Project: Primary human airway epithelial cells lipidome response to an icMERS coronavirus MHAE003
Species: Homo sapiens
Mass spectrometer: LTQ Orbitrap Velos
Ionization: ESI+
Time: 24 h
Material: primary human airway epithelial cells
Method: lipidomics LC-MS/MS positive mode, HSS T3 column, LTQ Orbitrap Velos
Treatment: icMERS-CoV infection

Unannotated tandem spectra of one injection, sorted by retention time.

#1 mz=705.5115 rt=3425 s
184.1734 100
185.1787 9
186.0813 4
439.2880 4
562.8828 11
563.7768 26
564.7654 21
607.6597 19
627.9063 5
631.8451 4
645.7029 8
646.8981 7
647.7672 55
648.7319 5
649.6855 40
660.0663 4
686.8921 23
687.8858 33
688.6160 4

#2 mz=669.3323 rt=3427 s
340.1964 22
650.9019 13
652.3900 100

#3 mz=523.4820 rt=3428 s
138.1210 25
168.1493 6
183.1792 100
184.1544 6
466.5449 4
467.4920 6
504.7054 15
505.5865 32

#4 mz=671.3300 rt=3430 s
340.1624 7
342.2078 8
653.2313 15
654.4429 100

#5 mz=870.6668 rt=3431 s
184.1852 35
224.2828 17
310.2626 9
532.7385 4
557.9661 5
562.7993 6
577.8588 8
588.6746 6
591.0972 5
614.5294 8
615.7834 6
616.5535 4
683.7882 9
684.8622 8
685.7468 83
687.9420 5
714.7847 6
749.7423 10
757.8390 7
758.9717 12
784.8306 4
796.9436 5
809.8912 5
810.9617 12
811.8982 26
812.9026 100
825.1718 4
839.0802 4
852.1886 9
852.8857 35
853.8615 7

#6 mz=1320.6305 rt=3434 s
357.8479 14
377.2271 19
439.0211 32
461.0536 40
479.7794 21
506.4479 16
629.7665 34
645.5423 36
711.6198 19
733.6521 48
742.8740 22
758.0486 16
784.4214 13
787.9917 16
823.8124 14
859.3837 15
864.1423 25
885.5874 14
896.5426 13
913.4147 19
932.8145 24
954.4375 41
971.1342 34
1007.9100 17
1012.1598 16
1029.0344 57
1030.0964 100
1039.4806 17
1117.2505 44
1126.0804 27
1180.5446 38
1224.8428 29
1233.7358 29
1284.8438 21
1291.2855 51
1302.4969 46

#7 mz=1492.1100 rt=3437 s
603.7465 36
604.7928 91
605.7670 100
606.7783 57
607.7855 17
706.7796 7
732.9177 11
744.8418 18
745.8104 49
746.8506 88
747.8925 58
748.7858 22
760.8832 9
766.8852 11
786.8888 6

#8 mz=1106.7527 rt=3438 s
241.0328 13
323.4004 15
354.2159 13
405.9830 11
467.5396 11
473.7921 29
484.9906 10
501.5375 16
521.4425 22
522.3994 12
527.3931 9
546.4702 20
601.7104 8
602.9607 17
618.8137 17
620.9166 100
653.5209 11
695.0543 8
723.7809 27
735.0183 13
766.3016 27
783.1543 15
821.8094 8
864.6046 9
945.5159 29
955.1774 16
964.3373 26
967.0778 8
1031.8505 24
1043.9324 28
1071.7422 15
1074.8856 26
1088.4218 16
1089.2631 60
1089.9363 14
1096.5269 20

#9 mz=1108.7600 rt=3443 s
245.1620 14
310.3206 24
311.3822 39
322.7792 34
364.4014 16
402.4016 17
453.4233 16
496.2485 15
505.5599 19
506.4891 85
523.7914 42
532.3882 36
541.3560 16
572.0614 18
574.5996 18
641.7800 44
658.3374 24
718.8092 30
727.2229 15
745.7828 21
755.0367 25
763.6583 26
767.1843 44
767.9191 14
809.5298 37
812.1401 15
843.8531 17
888.0742 49
891.8156 20
896.7159 15
988.9000 31
997.3043 71
1004.7777 14
1063.3575 17
1091.0654 78
1097.3167 100

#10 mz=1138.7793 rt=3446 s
335.3023 7
409.3416 11
422.9763 7
443.5264 12
466.9372 9
510.9944 8
526.4393 11
536.5468 17
550.7427 12
555.0815 14
585.6488 11
605.8662 30
652.9371 79
657.8119 7
756.8262 22
795.3862 8
796.8320 10
803.1500 9
809.0217 16
814.9899 8
818.1853 11
818.8441 15
835.1412 8
850.6001 8
925.2219 9
928.9984 37
970.3650 15
976.0079 17
977.1368 44
1012.3756 12
1043.3090 25
1063.0439 37
1079.9402 13
1081.1295 10
1095.5417 18
1121.1112 100

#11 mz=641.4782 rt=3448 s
529.6617 7
567.5326 18
585.5811 100
622.8862 34
623.7597 60
624.7458 4

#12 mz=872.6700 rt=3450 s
184.1172 38
185.1089 6
246.0879 26
534.6835 4
561.7784 12
617.0873 5
617.8734 5
687.9315 100
731.9194 9
760.0266 13
774.9716 5
786.9359 11
787.9230 38
812.7267 6
814.0504 17
814.9332 56
827.2112 5
837.9767 7
854.2183 8
854.9062 50
855.6259 9

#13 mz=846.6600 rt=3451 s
184.2035 100
659.8965 7
660.9696 6
661.8603 51
788.9384 4
828.9042 16

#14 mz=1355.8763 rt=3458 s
568.8892 10
718.9556 5
770.9154 10
772.0024 14
772.9779 7
786.8643 94
787.8933 100
789.0078 24
991.0911 4
1065.0150 8
1153.2036 6

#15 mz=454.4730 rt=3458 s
123.9099 12
301.3087 14
324.7739 12
328.6550 20
342.7237 29
366.6663 18
399.3620 11
406.6898 15
407.7055 16
408.7472 18
418.6572 16
419.7147 18
420.7166 32
423.6715 12
426.6653 11
435.7659 53
437.5344 100

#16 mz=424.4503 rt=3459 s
113.0290 24
124.9812 27
225.2648 36
266.7367 27
269.2485 20
297.7633 24
357.4400 18
361.8215 26
369.4508 100
378.6882 43
389.7377 30
405.6844 49
409.3597 19
416.1002 30

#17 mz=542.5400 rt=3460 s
256.2632 6
257.2664 9
266.2838 10
267.2873 16
268.2904 7
284.2946 15
285.2981 26
286.3010 13
303.3084 5
506.5192 6
523.5245 6
524.5305 100

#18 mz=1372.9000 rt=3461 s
585.9214 6
718.8932 7
720.0721 4
786.9548 29
787.8590 100
788.8619 80
789.9034 20
1337.7510 6

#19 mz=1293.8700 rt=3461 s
289.0025 10
486.5715 12
490.6605 12
539.5535 20
557.1827 10
569.7433 25
578.4080 11
674.6824 21
713.9713 21
756.0789 39
784.8556 16
812.8661 11
842.0195 24
874.9630 15
876.2461 9
893.0343 25
907.7642 20
933.1791 25
961.5707 11
1002.1768 22
1016.0360 37
1037.9951 13
1087.6993 9
1113.3158 18
1139.3512 16
1148.4561 12
1190.3779 9
1193.4227 31
1208.1370 12
1212.2151 10
1227.2141 14
1233.5442 24
1235.1503 10
1258.6644 25
1274.3995 23
1276.3119 100

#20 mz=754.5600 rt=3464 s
363.4165 17
364.4220 29
365.4031 19
390.4413 65
391.4034 100
392.3772 56
735.8391 6
736.7777 37

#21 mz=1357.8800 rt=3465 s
745.7792 4
774.9520 100
787.9712 16
789.0549 9
933.0529 5
1067.2759 8
1093.3789 5
1302.7292 12
1326.3765 8

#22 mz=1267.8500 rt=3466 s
462.5504 35
515.5287 35
573.1892 24
628.7555 35
636.2206 14
640.0596 31
659.1941 16
665.7767 42
692.6343 32
706.5312 22
744.9525 19
746.3048 29
765.8547 13
776.8809 19
801.2466 18
811.1621 24
835.9583 14
850.0736 40
882.0068 30
935.3108 22
988.4629 13
1038.3529 30
1043.6432 14
1044.9709 16
1066.4413 26
1081.9316 20
1110.8120 15
1115.4214 23
1147.5083 36
1168.2100 34
1194.0803 21
1208.3802 100
1222.1332 15
1232.4833 52
1238.5800 58
1250.5015 46

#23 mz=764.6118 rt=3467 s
184.1761 100
185.1951 5
375.4497 16
746.8239 14

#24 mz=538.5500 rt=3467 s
239.3040 100
240.0533 8
482.5717 6
505.2580 7
520.6955 49
521.4010 28

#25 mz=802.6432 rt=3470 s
184.1228 56
185.0740 16
186.0253 4
453.5029 24
499.5490 31
603.7453 13
617.7804 16
661.9277 20
703.8610 4
741.8730 19
744.1473 18
744.8428 100
784.8516 63

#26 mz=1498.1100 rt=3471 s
184.0729 100
185.0769 10
214.2455 6
295.3134 6
298.7888 6
323.6888 6
391.1942 6
425.1417 6
677.6051 8
1032.8827 6
1037.7551 6
1103.8153 6
1163.0149 11
1163.2411 8
1229.0919 7
1232.3771 8
1247.2352 9
1260.9857 12
1268.2567 18
1296.8893 11
1299.0515 12
1377.9594 6

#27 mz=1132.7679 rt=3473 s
364.3687 14
367.3951 14
417.0642 14
456.4525 18
519.5691 16
528.6582 32
572.5397 59
600.6323 62
628.9840 24
645.0235 33
647.0565 88
703.5943 23
720.9173 52
732.2922 21
794.9662 31
809.0404 76
865.1573 21
869.0326 28
891.1418 21
908.2410 28
923.8850 16
971.3239 74
978.1309 26
979.2468 29
982.6372 24
1000.0797 25
1018.3628 14
1020.2454 17
1021.2559 59
1045.2059 21
1047.3788 25
1068.8055 18
1085.2129 17
1088.2087 20
1103.6472 15
1115.1931 100

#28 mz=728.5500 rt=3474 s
364.4416 83
365.4309 59
366.4099 13
388.4206 7
389.4429 10
390.4372 21
391.4531 20
392.4529 6
586.9526 6
587.7681 100
709.7766 25
710.8027 16

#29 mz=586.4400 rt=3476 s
271.2825 4
296.3311 24
297.3348 34
298.3363 6
299.3174 10
300.3213 14
395.4428 10
409.4594 8
427.4311 8
440.4452 13
441.4490 39
442.4513 12
455.4660 19
456.4706 9
469.4803 13
473.3177 27
474.3203 100
483.4959 9
497.5109 9
498.5152 5
511.5264 10
525.5426 16
526.5443 7
529.3810 12
530.3834 98
539.5583 15
540.5592 9
567.5911 35
568.6021 12
586.4452 35

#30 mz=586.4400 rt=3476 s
455.7059 4
474.4720 8
529.6202 19
530.5550 100
531.2327 5
567.7764 37
568.7770 18

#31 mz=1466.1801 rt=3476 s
720.8215 98
721.8175 100
722.7856 20
734.8080 11
735.8336 11
744.8303 52
745.8224 73
746.8037 22
758.8056 11
759.8297 13
903.8672 5
905.0016 7
927.9042 7
928.9282 9
1406.4546 7
1407.5045 4

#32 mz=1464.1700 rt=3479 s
718.8210 7
719.8438 8
720.8218 100
734.8461 11
744.8364 70
745.8344 10
758.8424 11
903.9335 6
927.9396 9
1405.5378 4

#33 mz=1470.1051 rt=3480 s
184.0731 100
185.0771 19
186.0770 11
603.5252 9
1262.5111 5
1263.0791 4
1298.3525 9

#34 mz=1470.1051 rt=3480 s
603.7937 100
708.7698 5
720.9611 4
721.8352 7
722.9541 10
723.9051 5
725.9327 8
726.7668 41
743.6923 4
744.7673 84
747.3194 10
748.0403 4
748.8741 10
749.9577 4
967.0500 15

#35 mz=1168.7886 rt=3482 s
418.5037 17
509.6101 7
540.2946 20
541.4143 14
557.7267 15
568.8483 9
575.6925 9
584.9115 100
605.2753 7
650.6898 9
664.9305 13
682.9530 65
712.5814 10
736.8829 7
763.8113 37
784.7808 8
812.9766 17
820.2054 14
830.9420 20
844.9664 55
845.9335 10
847.6908 7
859.2875 8
923.0289 15
940.3273 8
962.0642 13
986.5811 7
989.0914 43
991.1584 9
1007.0834 61
1052.2072 32
1072.0818 28
1081.1104 12
1109.2375 20
1137.1482 29
1151.3330 88

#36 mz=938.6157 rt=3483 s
568.8800 10
569.8767 7
744.8485 100
752.8800 8
826.0045 16
827.1207 7

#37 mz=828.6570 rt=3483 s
184.1230 20
629.8690 8
643.7466 52
687.8037 22
707.7386 13
716.9127 8
741.7991 6
769.6379 15
770.7961 100
810.9044 32
811.9329 6

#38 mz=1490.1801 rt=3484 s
720.8163 12
744.8313 100
745.8203 86
746.8218 59
758.8196 16
759.8173 13
760.8372 6
770.8328 8
927.9238 8
928.9384 7
929.9612 5
1431.5367 4

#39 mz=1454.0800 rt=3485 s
364.4028 55
365.4528 24
585.8120 8
586.7908 17
587.8522 7
720.8414 19
721.9064 13
726.7469 70
727.8076 100
728.7457 74
734.6500 17
735.6583 5
903.9935 7
917.9545 9
949.1930 7
950.1337 25
951.0958 19

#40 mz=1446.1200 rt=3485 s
577.6948 4
578.8552 5
579.8230 9
603.9874 9
604.8872 7
629.7689 100
676.8291 13
720.0171 4
720.9144 7
727.8835 5
745.1677 5
762.9354 5
769.8461 9
770.8248 70
993.1552 9
1329.4812 4
1428.7781 5
